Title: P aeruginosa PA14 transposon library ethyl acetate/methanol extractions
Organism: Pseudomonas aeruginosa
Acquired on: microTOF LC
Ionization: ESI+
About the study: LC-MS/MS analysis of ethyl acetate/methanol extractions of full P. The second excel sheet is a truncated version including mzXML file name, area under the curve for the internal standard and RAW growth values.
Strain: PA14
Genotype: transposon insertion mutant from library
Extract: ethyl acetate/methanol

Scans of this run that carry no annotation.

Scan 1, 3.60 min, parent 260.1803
> 25 %: 159.069 / 175.063. 5–25 %: 130.066 / 146.061 / 147.068 / 158.064 / 162.056 / 172.077 / 176.070 / 184.074 / 186.091 / 188.072 / 198.092 / 258.153.

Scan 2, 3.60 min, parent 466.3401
> 25 %: 209.134 / 213.161 / 337.254 / 412.284 / 413.291. 5–25 %: 105.073 / 159.118 / 215.173 / 223.149 / 237.163 / 239.191 / 319.245 / 338.254 / 394.264.

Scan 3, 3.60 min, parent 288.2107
> 25 %: 159.068 / 160.077 / 162.051 / 173.080 / 184.078 / 198.091 / 270.182 / 286.180. 5–25 %: 156.083 / 158.066 / 172.076 / 175.069 / 185.076 / 188.073.

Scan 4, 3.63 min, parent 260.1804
> 25 %: 159.069 / 172.075 / 175.063 / 186.089. 5–25 %: 144.042 / 146.061 / 147.067 / 158.060 / 162.058 / 176.070 / 184.077 / 187.094 / 188.069 / 198.090.

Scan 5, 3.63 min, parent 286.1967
> 25 %: 145.051 / 159.071 / 160.077 / 172.078 / 175.061 / 183.066 / 184.080 / 185.083 / 186.089 / 188.073 / 198.091 / 199.104 / 270.184 / 284.165.

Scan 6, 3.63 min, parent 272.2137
> 25 %: 159.069 / 172.076 / 184.076 / 185.085 / 186.089 / 198.089 / 270.186. 5–25 %: 147.070 / 158.064 / 168.076 / 170.048 / 175.070 / 187.095 / 226.116.

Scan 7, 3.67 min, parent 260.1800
> 25 %: 159.069 / 162.057 / 175.065 / 186.088. 5–25 %: 146.061 / 147.069 / 158.060 / 163.065 / 172.077 / 176.069 / 184.073 / 188.071 / 189.082 / 198.091.

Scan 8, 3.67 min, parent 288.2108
> 25 %: 159.066 / 160.071 / 175.063 / 184.074 / 188.074 / 198.091 / 240.139 / 270.187 / 286.181. 5–25 %: 145.049 / 156.085 / 158.062 / 172.077 / 272.186.

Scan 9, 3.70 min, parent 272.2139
> 25 %: 159.070 / 160.067 / 172.076 / 175.063 / 184.076 / 185.086 / 270.186. 5–25 %: 131.060 / 161.045 / 173.076 / 174.061 / 186.089 / 188.077 / 198.089.

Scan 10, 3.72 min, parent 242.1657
> 25 %: 159.069 / 160.069 / 172.074 / 184.079 / 185.082. 5–25 %: 118.067 / 146.113 / 174.056 / 175.063 / 186.059 / 196.084 / 213.074 / 227.047 / 242.163.

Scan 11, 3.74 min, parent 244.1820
> 25 %: 159.070. 5–25 %: 118.067 / 147.073 / 160.078 / 162.057 / 172.080 / 173.087 / 175.066 / 176.068 / 184.086 / 186.087 / 202.101 / 212.005 / 242.162.

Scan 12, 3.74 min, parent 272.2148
> 25 %: 159.069 / 172.080 / 184.075 / 185.082 / 270.186. 5–25 %: 113.093 / 160.070 / 168.084 / 173.087 / 175.065 / 183.069 / 186.092 / 188.072 / 198.089.
